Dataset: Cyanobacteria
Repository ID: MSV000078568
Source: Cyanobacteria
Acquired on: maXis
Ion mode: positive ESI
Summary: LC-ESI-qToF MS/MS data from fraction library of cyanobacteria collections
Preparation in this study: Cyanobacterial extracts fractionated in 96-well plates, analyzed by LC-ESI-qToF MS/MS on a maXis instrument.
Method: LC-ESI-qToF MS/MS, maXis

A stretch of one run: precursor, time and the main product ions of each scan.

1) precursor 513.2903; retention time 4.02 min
BEGIN PEAKS
Mz=174.0283, y=358
Mz=221.0505, y=365
Mz=238.0639, y=297
Mz=241.1971, y=297
Mz=257.2185, y=338
Mz=259.2359, y=324
Mz=280.1107, y=344
Mz=323.1130, y=351
Mz=411.0620, y=304
Mz=435.2473, y=297
Mz=449.2471, y=310
Mz=456.2514, y=290
Mz=458.0940, y=432
Mz=463.7342, y=290
Mz=469.2940, y=675
Mz=471.2777, y=324
Mz=511.2481, y=999
Mz=511.3046, y=648
END PEAKS

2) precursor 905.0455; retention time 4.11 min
BEGIN PEAKS
Mz=465.2622, y=999
Mz=466.2668, y=292
Mz=467.2721, y=90
END PEAKS

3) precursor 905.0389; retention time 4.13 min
BEGIN PEAKS
Mz=465.2614, y=999
Mz=466.2643, y=394
Mz=467.2640, y=42
END PEAKS

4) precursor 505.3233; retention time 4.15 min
BEGIN PEAKS
Mz=137.0261, y=182
Mz=141.0539, y=97
Mz=147.1249, y=131
Mz=155.0327, y=96
Mz=179.1429, y=94
Mz=179.1855, y=90
Mz=189.0133, y=213
Mz=203.1784, y=107
Mz=225.0092, y=96
Mz=324.1327, y=103
Mz=441.2619, y=129
Mz=454.2762, y=109
Mz=465.2618, y=999
Mz=466.2673, y=385
Mz=479.1937, y=94
Mz=484.2229, y=92
Mz=487.2961, y=123
Mz=488.3165, y=166
END PEAKS

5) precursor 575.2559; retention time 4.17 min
BEGIN PEAKS
Mz=168.1117, y=95
Mz=180.9860, y=86
Mz=197.0315, y=95
Mz=247.7789, y=79
Mz=300.9468, y=79
Mz=329.1151, y=84
Mz=466.2714, y=79
Mz=473.2754, y=144
Mz=473.4409, y=79
Mz=495.2546, y=999
Mz=496.2526, y=150
Mz=499.5936, y=102
Mz=513.2688, y=136
Mz=527.2360, y=95
Mz=536.2886, y=82
Mz=537.3229, y=81
Mz=573.2285, y=128
Mz=575.2474, y=525
END PEAKS

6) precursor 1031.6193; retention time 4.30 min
BEGIN PEAKS
Mz=125.0154, y=45
Mz=250.1624, y=42
Mz=251.0516, y=66
Mz=318.9230, y=44
Mz=350.6692, y=43
Mz=386.1629, y=43
Mz=483.3061, y=139
Mz=484.3139, y=50
Mz=489.3527, y=44
Mz=527.2983, y=999
Mz=528.3041, y=296
Mz=529.3171, y=88
Mz=530.3104, y=46
Mz=549.2723, y=41
END PEAKS

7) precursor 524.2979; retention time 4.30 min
BEGIN PEAKS
Mz=125.0197, y=60
Mz=161.0204, y=120
Mz=183.0131, y=86
Mz=205.0469, y=59
Mz=207.0642, y=75
Mz=234.0476, y=80
Mz=251.0515, y=683
Mz=252.0526, y=57
Mz=386.1715, y=98
Mz=402.3646, y=50
Mz=437.2661, y=131
Mz=438.2615, y=62
Mz=453.2635, y=50
Mz=483.3084, y=999
Mz=484.3097, y=314
Mz=499.2978, y=67
Mz=509.2887, y=136
Mz=524.2913, y=122
END PEAKS

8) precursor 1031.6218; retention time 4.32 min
BEGIN PEAKS
Mz=251.0526, y=46
Mz=483.3073, y=146
Mz=484.3146, y=76
Mz=527.2991, y=999
Mz=528.3004, y=405
Mz=529.3148, y=103
Mz=776.9446, y=56
END PEAKS

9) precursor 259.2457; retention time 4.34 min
BEGIN PEAKS
Mz=134.0958, y=551
Mz=147.1123, y=494
Mz=162.0742, y=482
Mz=178.9514, y=632
Mz=179.9642, y=505
Mz=183.9621, y=586
Mz=184.0377, y=482
Mz=187.1694, y=482
Mz=189.0282, y=471
Mz=189.1705, y=529
Mz=197.9719, y=999
Mz=200.9494, y=563
Mz=209.0878, y=781
Mz=219.1697, y=459
Mz=235.1159, y=689
Mz=242.9995, y=494
Mz=245.9911, y=482
Mz=257.1011, y=884
END PEAKS

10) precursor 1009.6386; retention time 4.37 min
BEGIN PEAKS
Mz=135.1164, y=90
Mz=147.1171, y=59
Mz=149.1251, y=46
Mz=211.0561, y=55
Mz=229.0688, y=63
Mz=259.2412, y=83
Mz=311.1444, y=56
Mz=339.1826, y=47
Mz=339.2346, y=72
Mz=357.2423, y=52
Mz=443.3179, y=116
Mz=459.2993, y=76
Mz=469.2955, y=96
Mz=487.3050, y=420
Mz=488.3069, y=132
Mz=505.3149, y=999
Mz=506.3178, y=311
Mz=776.9882, y=51
END PEAKS

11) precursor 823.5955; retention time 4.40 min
BEGIN PEAKS
Mz=187.8751, y=111
Mz=320.2259, y=101
Mz=352.1686, y=94
Mz=364.8222, y=111
Mz=366.1310, y=92
Mz=374.1643, y=96
Mz=421.2356, y=174
Mz=423.2882, y=999
Mz=424.2902, y=413
Mz=429.2350, y=98
Mz=434.9856, y=96
Mz=441.2933, y=119
Mz=443.2977, y=92
Mz=464.3102, y=107
Mz=471.2646, y=98
Mz=504.7174, y=105
Mz=505.2138, y=90
Mz=542.2283, y=92
END PEAKS

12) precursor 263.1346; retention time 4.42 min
BEGIN PEAKS
Mz=109.1006, y=80
Mz=120.0345, y=80
Mz=124.0868, y=66
Mz=131.0844, y=59
Mz=143.0204, y=63
Mz=149.0595, y=62
Mz=162.9683, y=66
Mz=166.0997, y=60
Mz=168.0961, y=86
Mz=176.0057, y=60
Mz=184.0430, y=78
Mz=184.9270, y=60
Mz=185.9324, y=89
Mz=222.1319, y=83
Mz=237.2140, y=72
Mz=243.1825, y=87
Mz=248.0107, y=84
Mz=261.1316, y=999
END PEAKS

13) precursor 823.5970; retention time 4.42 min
BEGIN PEAKS
Mz=207.0982, y=53
Mz=220.9381, y=61
Mz=375.1777, y=50
Mz=379.1162, y=54
Mz=405.0597, y=73
Mz=421.2430, y=84
Mz=422.4913, y=50
Mz=423.2865, y=999
Mz=424.2892, y=385
Mz=425.2906, y=61
Mz=425.3003, y=169
Mz=441.2985, y=77
Mz=442.3138, y=49
Mz=527.3124, y=50
Mz=549.2811, y=67
Mz=675.4100, y=60
Mz=686.2478, y=50
Mz=823.5868, y=319
END PEAKS

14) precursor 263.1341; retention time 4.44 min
BEGIN PEAKS
Mz=162.9751, y=62
Mz=184.0304, y=129
Mz=185.0273, y=64
Mz=194.0191, y=72
Mz=220.1196, y=73
Mz=220.9708, y=61
Mz=221.9444, y=108
Mz=222.1291, y=67
Mz=229.0732, y=69
Mz=229.1304, y=73
Mz=233.9212, y=78
Mz=242.0573, y=69
Mz=243.2076, y=64
Mz=245.1014, y=61
Mz=251.2654, y=62
Mz=261.1320, y=999
Mz=261.1823, y=64
Mz=263.1315, y=80
END PEAKS

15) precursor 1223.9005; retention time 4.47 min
BEGIN PEAKS
Mz=257.1229, y=49
Mz=282.2267, y=47
Mz=306.0122, y=54
Mz=356.1428, y=52
Mz=423.2845, y=999
Mz=424.2943, y=284
Mz=425.2898, y=104
Mz=441.3016, y=66
Mz=443.2939, y=55
Mz=444.3379, y=60
Mz=465.3129, y=51
Mz=823.5877, y=466
Mz=824.5852, y=181
Mz=825.5824, y=121
Mz=877.0527, y=59
Mz=911.1812, y=54
Mz=960.7277, y=52
Mz=1134.5603, y=47
END PEAKS

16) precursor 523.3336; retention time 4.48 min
BEGIN PEAKS
Mz=185.1246, y=383
Mz=191.0695, y=375
Mz=236.2923, y=383
Mz=251.0510, y=608
Mz=271.2386, y=391
Mz=288.9229, y=524
Mz=292.9388, y=475
Mz=329.1691, y=400
Mz=371.1908, y=425
Mz=423.2884, y=566
Mz=437.8423, y=466
Mz=439.2715, y=441
Mz=487.3051, y=633
Mz=488.3189, y=541
Mz=502.1501, y=475
Mz=505.3108, y=999
Mz=506.3136, y=575
Mz=517.2471, y=458
END PEAKS

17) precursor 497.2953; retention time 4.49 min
BEGIN PEAKS
Mz=200.0646, y=30
Mz=261.0569, y=30
Mz=370.8728, y=33
Mz=394.1795, y=30
Mz=402.3089, y=28
Mz=410.0382, y=32
Mz=421.2327, y=45
Mz=423.2880, y=593
Mz=424.2849, y=43
Mz=441.3021, y=42
Mz=450.9576, y=30
Mz=453.2470, y=39
Mz=453.3024, y=117
Mz=455.2695, y=28
Mz=494.3716, y=29
Mz=495.2645, y=62
Mz=495.3059, y=53
Mz=497.2887, y=999
END PEAKS

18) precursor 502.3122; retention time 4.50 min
BEGIN PEAKS
Mz=93.0671, y=62
Mz=109.0280, y=66
Mz=135.1188, y=73
Mz=141.0518, y=69
Mz=151.0857, y=66
Mz=165.0192, y=63
Mz=189.1636, y=94
Mz=334.1530, y=60
Mz=423.2881, y=999
Mz=424.2885, y=298
Mz=425.2906, y=95
Mz=437.2548, y=66
Mz=442.2932, y=75
Mz=442.3283, y=72
Mz=479.5536, y=64
Mz=487.3068, y=390
Mz=488.3196, y=171
Mz=499.3073, y=82
END PEAKS

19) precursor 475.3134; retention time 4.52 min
BEGIN PEAKS
Mz=135.1174, y=92
Mz=149.0241, y=110
Mz=203.1810, y=109
Mz=249.1128, y=89
Mz=350.0101, y=102
Mz=379.2635, y=227
Mz=397.2701, y=122
Mz=401.3076, y=87
Mz=407.2587, y=140
Mz=411.2882, y=116
Mz=413.3054, y=133
Mz=421.2734, y=291
Mz=425.2717, y=226
Mz=439.2859, y=999
Mz=440.2902, y=331
Mz=441.2912, y=89
Mz=457.2978, y=685
Mz=458.2983, y=464
END PEAKS

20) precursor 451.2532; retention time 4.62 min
BEGIN PEAKS
Mz=141.1465, y=449
Mz=165.0959, y=520
Mz=176.0033, y=520
Mz=221.0568, y=520
Mz=245.0735, y=479
Mz=256.1188, y=449
Mz=307.1645, y=479
Mz=307.9269, y=500
Mz=329.1912, y=571
Mz=331.2056, y=489
Mz=369.1693, y=612
Mz=373.8878, y=479
Mz=391.2106, y=500
Mz=403.2837, y=459
Mz=413.2202, y=479
Mz=419.2418, y=500
Mz=422.2301, y=520
Mz=449.2663, y=999
END PEAKS

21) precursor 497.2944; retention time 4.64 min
BEGIN PEAKS
Mz=175.0753, y=76
Mz=205.1528, y=67
Mz=350.0701, y=87
Mz=379.7956, y=70
Mz=413.0103, y=64
Mz=422.4187, y=85
Mz=423.2824, y=131
Mz=428.9683, y=76
Mz=450.2739, y=63
Mz=453.2979, y=461
Mz=454.3000, y=195
Mz=457.2937, y=787
Mz=458.2995, y=135
Mz=481.4129, y=79
Mz=494.2086, y=101
Mz=495.2581, y=284
Mz=495.3089, y=435
Mz=497.2888, y=999
END PEAKS

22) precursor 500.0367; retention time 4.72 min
BEGIN PEAKS
Mz=112.0215, y=56
Mz=132.0547, y=53
Mz=168.0368, y=55
Mz=221.1313, y=80
Mz=293.0793, y=138
Mz=294.0967, y=49
Mz=295.0747, y=130
Mz=404.0930, y=55
Mz=405.0972, y=54
Mz=406.0877, y=49
Mz=440.0708, y=47
Mz=457.2950, y=99
Mz=463.0543, y=70
Mz=463.0875, y=49
Mz=497.3095, y=100
Mz=498.0307, y=638
Mz=498.3033, y=60
Mz=500.0294, y=999
END PEAKS

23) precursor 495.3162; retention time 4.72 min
BEGIN PEAKS
Mz=175.0038, y=366
Mz=195.0934, y=343
Mz=215.0177, y=419
Mz=215.1050, y=381
Mz=218.0486, y=457
Mz=219.0609, y=999
Mz=221.1306, y=427
Mz=222.1350, y=358
Mz=223.0228, y=343
Mz=293.0819, y=793
Mz=356.8757, y=397
Mz=404.0957, y=625
Mz=426.8595, y=366
Mz=451.2415, y=854
Mz=452.2451, y=534
Mz=457.2889, y=740
Mz=472.1555, y=389
Mz=475.2904, y=381
END PEAKS

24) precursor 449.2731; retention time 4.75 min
BEGIN PEAKS
Mz=121.1120, y=188
Mz=173.0223, y=999
Mz=174.0271, y=411
Mz=184.1241, y=228
Mz=217.1356, y=178
Mz=244.9113, y=183
Mz=283.3312, y=203
Mz=327.1538, y=193
Mz=347.8944, y=188
Mz=358.2456, y=188
Mz=363.8349, y=223
Mz=365.1001, y=203
Mz=372.0388, y=238
Mz=381.1964, y=183
Mz=389.9699, y=228
Mz=405.9095, y=183
Mz=435.6879, y=198
Mz=447.2449, y=532
END PEAKS

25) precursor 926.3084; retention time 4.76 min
BEGIN PEAKS
Mz=258.1100, y=108
Mz=266.0682, y=98
Mz=293.0862, y=238
Mz=404.0938, y=162
Mz=406.1020, y=182
Mz=449.2630, y=320
Mz=495.3047, y=152
Mz=498.0286, y=639
Mz=499.0350, y=184
Mz=500.0311, y=999
Mz=501.0274, y=292
Mz=502.0254, y=406
Mz=503.0233, y=204
Mz=504.0204, y=116
Mz=846.1618, y=110
Mz=921.9975, y=192
Mz=923.0090, y=208
Mz=924.0047, y=174
END PEAKS

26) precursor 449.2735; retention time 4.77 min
BEGIN PEAKS
Mz=102.8704, y=113
Mz=173.0210, y=999
Mz=175.0016, y=113
Mz=207.0982, y=127
Mz=281.9811, y=124
Mz=291.2075, y=111
Mz=295.1913, y=122
Mz=323.6569, y=118
Mz=326.2148, y=107
Mz=339.0860, y=102
Mz=349.8943, y=102
Mz=370.0872, y=129
Mz=373.0028, y=109
Mz=373.2258, y=104
Mz=374.0183, y=122
Mz=380.8971, y=102
Mz=381.2094, y=104
Mz=447.2526, y=959
END PEAKS

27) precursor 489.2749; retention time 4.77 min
BEGIN PEAKS
Mz=153.0589, y=101
Mz=173.0217, y=292
Mz=185.1165, y=84
Mz=198.9316, y=86
Mz=211.0657, y=138
Mz=213.0228, y=999
Mz=214.0255, y=339
Mz=215.0265, y=123
Mz=255.0653, y=89
Mz=259.2369, y=185
Mz=447.2431, y=92
Mz=449.2666, y=962
Mz=450.2711, y=321
Mz=465.1927, y=96
Mz=471.2561, y=169
Mz=471.3104, y=101
Mz=475.2961, y=133
Mz=489.2677, y=498
END PEAKS

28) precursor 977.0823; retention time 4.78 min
BEGIN PEAKS
Mz=247.9480, y=71
Mz=268.0641, y=114
Mz=293.0744, y=155
Mz=295.0753, y=96
Mz=404.0978, y=82
Mz=406.0893, y=100
Mz=462.0512, y=103
Mz=463.0558, y=81
Mz=464.0527, y=101
Mz=495.3054, y=93
Mz=498.0314, y=628
Mz=499.0320, y=162
Mz=500.0279, y=999
Mz=501.0301, y=266
Mz=502.0258, y=528
Mz=503.0284, y=103
Mz=504.0239, y=87
Mz=928.9839, y=77
END PEAKS

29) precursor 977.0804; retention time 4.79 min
BEGIN PEAKS
Mz=268.0686, y=92
Mz=293.0833, y=248
Mz=295.0753, y=79
Mz=296.0975, y=69
Mz=404.0984, y=148
Mz=406.0816, y=80
Mz=426.0768, y=84
Mz=462.0532, y=72
Mz=464.0552, y=197
Mz=466.0558, y=131
Mz=495.3052, y=73
Mz=498.0292, y=555
Mz=499.0382, y=134
Mz=500.0295, y=999
Mz=501.0288, y=258
Mz=502.0269, y=548
Mz=503.0254, y=113
Mz=856.1309, y=93
END PEAKS

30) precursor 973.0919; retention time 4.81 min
BEGIN PEAKS
Mz=226.9498, y=76
Mz=266.0811, y=63
Mz=293.0795, y=115
Mz=295.0775, y=82
Mz=368.1157, y=72
Mz=404.0990, y=153
Mz=406.0898, y=144
Mz=428.0723, y=90
Mz=462.0493, y=83
Mz=494.2986, y=84
Mz=498.0305, y=627
Mz=498.2507, y=62
Mz=499.0354, y=175
Mz=500.0288, y=999
Mz=501.0310, y=131
Mz=502.0281, y=359
Mz=503.0267, y=110
Mz=504.0283, y=76
END PEAKS

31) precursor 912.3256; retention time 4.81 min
BEGIN PEAKS
Mz=277.0111, y=97
Mz=294.0891, y=103
Mz=296.0776, y=105
Mz=404.0947, y=95
Mz=406.0905, y=183
Mz=437.2584, y=105
Mz=462.0510, y=149
Mz=464.0463, y=210
Mz=465.2509, y=114
Mz=495.3097, y=105
Mz=498.0309, y=856
Mz=499.0345, y=231
Mz=500.0266, y=999
Mz=501.0298, y=196
Mz=502.0191, y=682
Mz=502.0920, y=103
Mz=565.2035, y=97
Mz=710.0161, y=111
END PEAKS

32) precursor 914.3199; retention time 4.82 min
BEGIN PEAKS
Mz=281.0974, y=74
Mz=293.0801, y=309
Mz=295.0800, y=225
Mz=297.0744, y=75
Mz=371.1099, y=97
Mz=404.0970, y=90
Mz=406.0950, y=127
Mz=426.0734, y=108
Mz=428.0728, y=164
Mz=437.1903, y=88
Mz=462.0617, y=165
Mz=463.0515, y=79
Mz=464.0452, y=117
Mz=498.0326, y=624
Mz=499.0315, y=241
Mz=500.0283, y=999
Mz=501.0238, y=139
Mz=502.0246, y=467
END PEAKS

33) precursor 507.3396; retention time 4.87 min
BEGIN PEAKS
Mz=149.0223, y=179
Mz=163.1454, y=98
Mz=213.0782, y=112
Mz=257.2193, y=89
Mz=259.2414, y=263
Mz=275.2348, y=89
Mz=311.1799, y=77
Mz=425.2709, y=121
Mz=449.2667, y=76
Mz=467.3033, y=93
Mz=471.3116, y=999
Mz=472.3160, y=311
Mz=473.3153, y=89
Mz=487.3125, y=127
Mz=489.3221, y=707
Mz=490.3241, y=138
Mz=491.3255, y=139
Mz=504.0192, y=137
END PEAKS

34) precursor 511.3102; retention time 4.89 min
BEGIN PEAKS
Mz=150.0264, y=63
Mz=196.0870, y=53
Mz=213.0781, y=59
Mz=228.0921, y=113
Mz=232.0619, y=53
Mz=235.0609, y=53
Mz=276.2503, y=54
Mz=356.2216, y=54
Mz=402.2567, y=56
Mz=433.2981, y=54
Mz=437.2675, y=358
Mz=449.2648, y=70
Mz=480.2770, y=66
Mz=490.3179, y=80
Mz=508.4222, y=63
Mz=509.2679, y=80
Mz=509.3498, y=56
Mz=511.3031, y=999
END PEAKS

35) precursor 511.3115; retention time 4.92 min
BEGIN PEAKS
Mz=241.1108, y=223
Mz=261.2435, y=218
Mz=302.9632, y=236
Mz=343.2144, y=200
Mz=354.1702, y=204
Mz=406.0340, y=236
Mz=410.8244, y=200
Mz=421.1101, y=245
Mz=433.2299, y=195
Mz=437.2639, y=999
Mz=458.1584, y=286
Mz=472.3331, y=236
Mz=478.2934, y=200
Mz=501.3130, y=250
Mz=501.3406, y=345
Mz=503.3167, y=200
Mz=507.3299, y=268
Mz=509.2861, y=209
END PEAKS

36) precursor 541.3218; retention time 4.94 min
BEGIN PEAKS
Mz=141.0761, y=23
Mz=197.0442, y=44
Mz=309.9172, y=24
Mz=320.9095, y=25
Mz=388.0152, y=29
Mz=408.8461, y=25
Mz=437.2265, y=26
Mz=453.0056, y=28
Mz=465.3003, y=31
Mz=489.4860, y=23
Mz=492.2453, y=27
Mz=497.3249, y=129
Mz=498.3275, y=96
Mz=498.4922, y=31
Mz=508.0032, y=25
Mz=513.3203, y=24
Mz=517.2655, y=24
Mz=541.3139, y=999
END PEAKS

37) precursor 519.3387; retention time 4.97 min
BEGIN PEAKS
Mz=147.0067, y=181
Mz=189.1665, y=198
Mz=203.1752, y=207
Mz=209.0963, y=160
Mz=225.0795, y=160
Mz=257.2269, y=178
Mz=275.2397, y=178
Mz=437.2656, y=274
Mz=451.2861, y=306
Mz=455.2756, y=314
Mz=456.2799, y=176
Mz=473.2901, y=252
Mz=483.3091, y=999
Mz=484.3126, y=386
Mz=501.3217, y=685
Mz=502.3209, y=584
Mz=517.3201, y=207
Mz=519.3318, y=167
END PEAKS

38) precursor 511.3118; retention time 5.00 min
BEGIN PEAKS
Mz=467.3125, y=999
Mz=468.3171, y=225
END PEAKS

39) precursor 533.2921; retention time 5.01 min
BEGIN PEAKS
Mz=107.0933, y=616
Mz=138.0258, y=602
Mz=161.1252, y=656
Mz=196.0560, y=629
Mz=204.9866, y=999
Mz=214.9557, y=698
Mz=216.9035, y=725
Mz=227.0409, y=588
Mz=242.1373, y=656
Mz=257.2149, y=588
Mz=272.1238, y=588
Mz=318.6736, y=629
Mz=326.1819, y=670
Mz=330.1514, y=766
Mz=356.1647, y=793
Mz=461.2595, y=602
Mz=495.2876, y=616
Mz=531.3594, y=643
END PEAKS

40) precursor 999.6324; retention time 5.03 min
BEGIN PEAKS
Mz=467.3128, y=424
Mz=468.3153, y=145
Mz=511.3027, y=999
Mz=512.3048, y=273
Mz=513.3100, y=76
END PEAKS

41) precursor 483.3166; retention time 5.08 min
BEGIN PEAKS
Mz=168.0343, y=460
Mz=174.0442, y=617
Mz=217.0564, y=449
Mz=226.1157, y=426
Mz=237.9811, y=673
Mz=258.2316, y=426
Mz=324.1334, y=460
Mz=353.1932, y=584
Mz=365.1496, y=505
Mz=370.1372, y=426
Mz=382.2658, y=438
Mz=403.1755, y=505
Mz=403.2355, y=528
Mz=426.2513, y=426
Mz=465.2659, y=516
Mz=466.2667, y=539
Mz=471.2983, y=550
Mz=481.2806, y=999
END PEAKS

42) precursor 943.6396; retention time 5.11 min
BEGIN PEAKS
Mz=469.3183, y=43
Mz=481.2676, y=42
Mz=483.3067, y=999
Mz=484.3123, y=320
Mz=500.2920, y=42
Mz=511.3009, y=54
Mz=533.2855, y=55
Mz=943.6329, y=162
END PEAKS

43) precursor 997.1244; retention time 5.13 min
BEGIN PEAKS
Mz=467.3117, y=136
Mz=511.3040, y=999
Mz=512.3073, y=255
Mz=513.3083, y=41
END PEAKS

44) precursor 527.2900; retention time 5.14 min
BEGIN PEAKS
Mz=160.0256, y=132
Mz=188.0599, y=187
Mz=197.0647, y=238
Mz=242.1404, y=168
Mz=317.1769, y=281
Mz=326.1821, y=999
Mz=326.6850, y=501
Mz=335.1870, y=206
Mz=381.2807, y=133
Mz=455.3012, y=122
Mz=464.3044, y=519
Mz=464.8035, y=428
Mz=465.3053, y=144
Mz=468.2970, y=122
Mz=483.3026, y=156
Mz=484.3032, y=155
Mz=486.2995, y=165
Mz=527.2887, y=211
END PEAKS

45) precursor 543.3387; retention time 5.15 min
BEGIN PEAKS
Mz=138.0214, y=323
Mz=188.0609, y=625
Mz=326.1818, y=851
Mz=326.6847, y=430
Mz=327.2006, y=292
Mz=342.1901, y=312
Mz=437.2301, y=353
Mz=463.2846, y=302
Mz=464.3020, y=379
Mz=464.8057, y=640
Mz=467.3155, y=364
Mz=483.3041, y=425
Mz=502.8105, y=297
Mz=503.2926, y=430
Mz=511.3028, y=999
Mz=512.3111, y=728
Mz=522.0427, y=338
Mz=541.3131, y=717
END PEAKS

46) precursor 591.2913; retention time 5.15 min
BEGIN PEAKS
Mz=467.3134, y=290
Mz=468.3167, y=110
Mz=469.3174, y=49
Mz=511.3020, y=999
Mz=512.3087, y=350
Mz=513.3076, y=90
Mz=518.2319, y=49
END PEAKS

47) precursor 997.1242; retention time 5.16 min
BEGIN PEAKS
Mz=467.3152, y=130
Mz=511.3033, y=999
Mz=512.3061, y=252
END PEAKS

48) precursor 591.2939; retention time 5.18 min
BEGIN PEAKS
Mz=235.0603, y=70
Mz=340.3298, y=75
Mz=347.1451, y=75
Mz=437.2530, y=75
Mz=458.8957, y=72
Mz=467.3133, y=384
Mz=468.3096, y=224
Mz=493.3057, y=80
Mz=505.2921, y=75
Mz=511.3034, y=999
Mz=512.1702, y=81
Mz=512.3068, y=663
Mz=513.3076, y=129
Mz=515.3043, y=95
Mz=519.2514, y=69
Mz=529.2754, y=92
Mz=548.7647, y=88
Mz=552.3168, y=102
END PEAKS

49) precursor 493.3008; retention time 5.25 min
BEGIN PEAKS
Mz=123.1223, y=104
Mz=143.0421, y=98
Mz=148.1160, y=102
Mz=154.1271, y=118
Mz=157.1014, y=108
Mz=167.0375, y=112
Mz=217.0462, y=224
Mz=258.2307, y=108
Mz=272.2396, y=141
Mz=288.9199, y=129
Mz=306.1971, y=98
Mz=365.1499, y=116
Mz=398.2873, y=100
Mz=444.2881, y=100
Mz=454.3035, y=187
Mz=472.3220, y=118
Mz=491.2917, y=106
Mz=493.2963, y=999
END PEAKS

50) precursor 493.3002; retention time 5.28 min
BEGIN PEAKS
Mz=162.9751, y=25
Mz=165.0831, y=22
Mz=217.0482, y=175
Mz=218.0510, y=28
Mz=222.1410, y=24
Mz=230.0895, y=22
Mz=254.0145, y=23
Mz=288.9224, y=29
Mz=308.1328, y=26
Mz=365.1360, y=33
Mz=392.8680, y=24
Mz=401.1640, y=39
Mz=426.2637, y=25
Mz=453.2617, y=39
Mz=454.3062, y=32
Mz=473.3271, y=33
Mz=491.2887, y=29
Mz=493.2933, y=999
END PEAKS

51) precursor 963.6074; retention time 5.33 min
BEGIN PEAKS
Mz=217.0472, y=170
Mz=218.0488, y=57
Mz=288.9266, y=62
Mz=415.9597, y=66
Mz=465.2748, y=57
Mz=470.1860, y=57
Mz=479.2837, y=61
Mz=493.2921, y=999
Mz=494.2980, y=397
Mz=495.2996, y=85
Mz=604.7428, y=57
Mz=847.0021, y=60
Mz=891.4171, y=63
Mz=917.7002, y=66
Mz=918.7979, y=57
Mz=959.9641, y=88
Mz=960.9807, y=57
Mz=963.5952, y=642
END PEAKS

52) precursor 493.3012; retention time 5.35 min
BEGIN PEAKS
Mz=217.0466, y=118
Mz=218.0518, y=13
Mz=453.2610, y=11
Mz=472.3192, y=7
Mz=491.2729, y=6
Mz=493.2947, y=999
END PEAKS

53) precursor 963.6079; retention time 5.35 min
BEGIN PEAKS
Mz=217.0465, y=384
Mz=235.0611, y=46
Mz=257.2252, y=40
Mz=407.1939, y=42
Mz=493.2907, y=999
Mz=494.2916, y=329
Mz=495.2942, y=83
Mz=498.2957, y=46
END PEAKS

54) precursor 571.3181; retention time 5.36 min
BEGIN PEAKS
Mz=187.0361, y=68
Mz=217.0485, y=371
Mz=218.0517, y=140
Mz=233.0120, y=62
Mz=249.0338, y=65
Mz=257.0018, y=74
Mz=295.0930, y=64
Mz=409.8166, y=92
Mz=447.2588, y=74
Mz=469.1076, y=72
Mz=478.5518, y=72
Mz=492.3426, y=64
Mz=493.1599, y=65
Mz=493.2917, y=999
Mz=494.2943, y=585
Mz=497.2477, y=78
Mz=530.3582, y=59
Mz=571.3224, y=121
END PEAKS

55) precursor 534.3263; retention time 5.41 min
BEGIN PEAKS
Mz=101.0055, y=43
Mz=182.0341, y=42
Mz=217.0475, y=195
Mz=218.0441, y=61
Mz=218.0689, y=43
Mz=426.2013, y=47
Mz=493.2923, y=999
Mz=494.2949, y=354
Mz=495.3033, y=56
Mz=517.3416, y=50
END PEAKS

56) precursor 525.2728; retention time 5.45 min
BEGIN PEAKS
Mz=136.0782, y=80
Mz=153.0540, y=88
Mz=218.0545, y=69
Mz=221.1838, y=78
Mz=224.1001, y=71
Mz=249.0210, y=126
Mz=269.1514, y=69
Mz=341.2408, y=71
Mz=361.8483, y=72
Mz=390.3236, y=80
Mz=425.2614, y=72
Mz=439.0051, y=69
Mz=461.1640, y=75
Mz=467.9613, y=71
Mz=474.0343, y=80
Mz=505.9080, y=72
Mz=523.2791, y=297
Mz=525.2676, y=999
END PEAKS

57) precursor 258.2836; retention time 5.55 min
BEGIN PEAKS
Mz=103.0744, y=28
Mz=111.0783, y=15
Mz=123.0780, y=17
Mz=179.9656, y=27
Mz=184.8162, y=17
Mz=185.8865, y=19
Mz=187.9954, y=18
Mz=190.1711, y=16
Mz=190.9514, y=20
Mz=197.1281, y=16
Mz=217.0917, y=16
Mz=219.0756, y=15
Mz=230.1046, y=17
Mz=232.1136, y=20
Mz=240.0704, y=16
Mz=256.2632, y=36
Mz=256.3049, y=20
Mz=258.2800, y=999
END PEAKS

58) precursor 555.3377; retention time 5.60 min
BEGIN PEAKS
Mz=191.0697, y=37
Mz=214.9942, y=36
Mz=216.9128, y=38
Mz=286.3140, y=36
Mz=325.9096, y=36
Mz=427.1558, y=37
Mz=460.9017, y=39
Mz=480.8271, y=43
Mz=484.8199, y=48
Mz=511.3027, y=132
Mz=511.3368, y=122
Mz=512.2983, y=95
Mz=512.3410, y=107
Mz=531.0947, y=40
Mz=551.8368, y=41
Mz=552.3184, y=38
Mz=553.2463, y=39
Mz=555.3298, y=999
END PEAKS

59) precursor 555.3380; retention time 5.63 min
BEGIN PEAKS
Mz=226.9543, y=112
Mz=237.0515, y=112
Mz=270.1288, y=112
Mz=279.0794, y=115
Mz=366.1540, y=136
Mz=366.6607, y=115
Mz=418.8681, y=171
Mz=437.9921, y=112
Mz=460.4100, y=122
Mz=472.8647, y=147
Mz=483.9739, y=115
Mz=511.2385, y=131
Mz=511.3355, y=999
Mz=512.2482, y=122
Mz=512.3450, y=379
Mz=515.0674, y=115
Mz=515.2928, y=161
Mz=546.6448, y=117
END PEAKS

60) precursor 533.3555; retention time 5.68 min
BEGIN PEAKS
Mz=137.0201, y=157
Mz=147.0062, y=261
Mz=189.1608, y=145
Mz=193.0519, y=172
Mz=203.1795, y=253
Mz=239.0939, y=162
Mz=257.2243, y=252
Mz=377.2459, y=243
Mz=405.2431, y=148
Mz=423.2567, y=155
Mz=451.2859, y=397
Mz=469.2967, y=332
Mz=471.3064, y=165
Mz=497.3238, y=852
Mz=498.3311, y=387
Mz=515.3362, y=999
Mz=516.3367, y=373
Mz=517.3471, y=142
END PEAKS

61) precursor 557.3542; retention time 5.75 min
BEGIN PEAKS
Mz=107.9646, y=7
Mz=126.0278, y=7
Mz=235.0572, y=21
Mz=283.9315, y=8
Mz=410.7562, y=8
Mz=462.5658, y=8
Mz=467.3142, y=12
Mz=478.2997, y=8
Mz=509.9590, y=10
Mz=511.3038, y=85
Mz=512.3019, y=29
Mz=513.3547, y=16
Mz=519.9900, y=7
Mz=528.5069, y=8
Mz=536.5120, y=7
Mz=539.5819, y=7
Mz=555.3300, y=123
Mz=557.3463, y=999
END PEAKS

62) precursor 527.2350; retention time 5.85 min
BEGIN PEAKS
Mz=187.1450, y=48
Mz=195.0379, y=54
Mz=250.9851, y=65
Mz=341.1749, y=45
Mz=353.1896, y=42
Mz=374.2073, y=45
Mz=415.3063, y=42
Mz=417.7516, y=43
Mz=437.7428, y=45
Mz=459.2199, y=45
Mz=462.1760, y=52
Mz=479.2880, y=57
Mz=484.3101, y=55
Mz=510.2869, y=44
Mz=516.2839, y=48
Mz=523.8636, y=55
Mz=525.2829, y=89
Mz=527.2290, y=999
END PEAKS

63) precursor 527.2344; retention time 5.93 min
BEGIN PEAKS
Mz=229.9929, y=18
Mz=250.9806, y=150
Mz=251.9886, y=28
Mz=414.8561, y=14
Mz=432.9836, y=14
Mz=443.1642, y=16
Mz=444.1284, y=16
Mz=445.1692, y=19
Mz=446.9094, y=14
Mz=464.2877, y=15
Mz=486.2144, y=14
Mz=497.2654, y=14
Mz=508.8026, y=46
Mz=509.2936, y=15
Mz=517.2292, y=15
Mz=517.2855, y=15
Mz=525.2933, y=37
Mz=527.2284, y=999
END PEAKS

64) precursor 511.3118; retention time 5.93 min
BEGIN PEAKS
Mz=107.0853, y=446
Mz=145.0988, y=428
Mz=167.1506, y=348
Mz=191.1302, y=392
Mz=227.0804, y=482
Mz=234.0156, y=357
Mz=257.2251, y=375
Mz=288.9129, y=392
Mz=306.0228, y=348
Mz=307.8359, y=375
Mz=363.9792, y=526
Mz=376.8645, y=384
Mz=412.7711, y=401
Mz=465.3043, y=999
Mz=466.3011, y=535
Mz=468.4008, y=366
Mz=480.2076, y=410
Mz=509.2858, y=767
END PEAKS

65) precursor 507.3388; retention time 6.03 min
BEGIN PEAKS
Mz=133.0966, y=386
Mz=161.1280, y=516
Mz=186.0329, y=288
Mz=195.1183, y=288
Mz=235.1107, y=293
Mz=257.2297, y=516
Mz=285.1666, y=315
Mz=307.1622, y=337
Mz=349.2230, y=331
Mz=443.2776, y=662
Mz=444.2813, y=364
Mz=456.7789, y=299
Mz=461.2891, y=999
Mz=462.2904, y=331
Mz=476.7811, y=369
Mz=488.2965, y=434
Mz=489.3205, y=402
Mz=505.3097, y=326
END PEAKS

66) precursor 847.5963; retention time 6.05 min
BEGIN PEAKS
Mz=226.1216, y=62
Mz=288.9244, y=61
Mz=431.0548, y=76
Mz=433.0492, y=66
Mz=434.2829, y=148
Mz=435.2872, y=999
Mz=436.2906, y=262
Mz=437.3000, y=83
Mz=439.2819, y=475
Mz=440.2894, y=134
Mz=453.2966, y=280
Mz=454.3034, y=142
Mz=455.2966, y=77
Mz=640.4490, y=82
Mz=647.4351, y=63
Mz=648.4364, y=95
Mz=649.9328, y=65
Mz=845.0965, y=70
END PEAKS

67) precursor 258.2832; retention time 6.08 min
BEGIN PEAKS
Mz=53.9690, y=20
Mz=82.1143, y=18
Mz=117.0896, y=18
Mz=127.1519, y=18
Mz=132.0914, y=18
Mz=137.0645, y=21
Mz=139.1156, y=19
Mz=147.1293, y=19
Mz=149.1301, y=21
Mz=179.9674, y=19
Mz=197.1253, y=21
Mz=214.9184, y=18
Mz=239.2294, y=20
Mz=245.8062, y=19
Mz=249.0966, y=18
Mz=256.2622, y=29
Mz=256.3006, y=149
Mz=258.2804, y=999
END PEAKS

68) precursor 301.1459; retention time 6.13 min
BEGIN PEAKS
Mz=121.1034, y=33
Mz=140.0186, y=35
Mz=190.8774, y=39
Mz=197.1227, y=34
Mz=223.9455, y=47
Mz=224.1332, y=36
Mz=224.1541, y=34
Mz=224.9683, y=37
Mz=232.1321, y=45
Mz=236.9387, y=43
Mz=245.0767, y=107
Mz=258.2793, y=100
Mz=259.1443, y=39
Mz=259.2834, y=35
Mz=260.1930, y=40
Mz=299.1546, y=47
Mz=299.2106, y=66
Mz=301.1438, y=999
END PEAKS

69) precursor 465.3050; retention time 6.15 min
BEGIN PEAKS
Mz=184.0002, y=118
Mz=255.0595, y=115
Mz=257.2223, y=178
Mz=261.0508, y=123
Mz=345.2717, y=126
Mz=370.8311, y=181
Mz=373.2419, y=128
Mz=401.0529, y=144
Mz=422.1446, y=136
Mz=427.2674, y=134
Mz=428.1971, y=121
Mz=440.1617, y=121
Mz=445.2916, y=136
Mz=447.2845, y=223
Mz=457.8310, y=118
Mz=463.2168, y=136
Mz=463.2831, y=999
Mz=463.7752, y=412
END PEAKS

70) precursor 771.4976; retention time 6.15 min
BEGIN PEAKS
Mz=121.0990, y=67
Mz=128.9492, y=69
Mz=220.9297, y=80
Mz=226.9523, y=150
Mz=282.1169, y=73
Mz=301.1457, y=84
Mz=360.9117, y=97
Mz=377.8083, y=66
Mz=394.0213, y=66
Mz=449.3367, y=69
Mz=499.1540, y=73
Mz=580.8069, y=71
Mz=637.1342, y=73
Mz=671.2798, y=91
Mz=721.3798, y=82
Mz=749.9237, y=67
Mz=767.5202, y=75
Mz=771.4865, y=999
END PEAKS

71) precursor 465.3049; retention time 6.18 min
BEGIN PEAKS
Mz=115.0439, y=152
Mz=156.0578, y=137
Mz=165.1368, y=186
Mz=175.1487, y=143
Mz=232.1287, y=131
Mz=270.1058, y=161
Mz=327.9355, y=134
Mz=342.9932, y=131
Mz=380.2722, y=155
Mz=398.7400, y=161
Mz=399.1255, y=137
Mz=426.9377, y=161
Mz=436.9351, y=134
Mz=462.2186, y=167
Mz=462.3326, y=143
Mz=463.2805, y=999
Mz=463.4203, y=140
Mz=463.7758, y=575
END PEAKS

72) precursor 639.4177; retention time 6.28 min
BEGIN PEAKS
Mz=158.9627, y=648
Mz=184.1024, y=594
Mz=188.0662, y=621
Mz=200.1039, y=594
Mz=202.0512, y=662
Mz=227.1313, y=769
Mz=265.0049, y=621
Mz=266.1071, y=621
Mz=301.1815, y=580
Mz=313.0748, y=810
Mz=347.1729, y=999
Mz=395.8320, y=567
Mz=473.2458, y=594
Mz=512.8026, y=567
Mz=553.2968, y=648
Mz=566.5624, y=594
Mz=608.2023, y=621
Mz=637.3652, y=567
END PEAKS

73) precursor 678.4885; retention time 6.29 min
BEGIN PEAKS
Mz=111.0362, y=530
Mz=147.0809, y=445
Mz=153.0540, y=541
Mz=270.1285, y=470
Mz=309.1921, y=505
Mz=361.3486, y=470
Mz=379.2558, y=614
Mz=410.7394, y=457
Mz=448.8171, y=470
Mz=524.7928, y=457
Mz=549.2540, y=626
Mz=634.3491, y=481
Mz=659.3278, y=470
Mz=661.4299, y=445
Mz=661.5476, y=518
Mz=661.6244, y=530
Mz=661.7882, y=698
Mz=678.4833, y=999
END PEAKS

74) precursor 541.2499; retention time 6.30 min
BEGIN PEAKS
Mz=175.1487, y=81
Mz=201.1640, y=90
Mz=205.9114, y=67
Mz=218.0037, y=111
Mz=264.9965, y=355
Mz=302.0499, y=75
Mz=322.0229, y=75
Mz=377.1544, y=72
Mz=442.3434, y=68
Mz=481.7615, y=88
Mz=495.2337, y=72
Mz=495.2596, y=133
Mz=497.2787, y=137
Mz=503.2571, y=70
Mz=508.2745, y=72
Mz=525.7008, y=76
Mz=539.2811, y=107
Mz=541.2421, y=999
END PEAKS
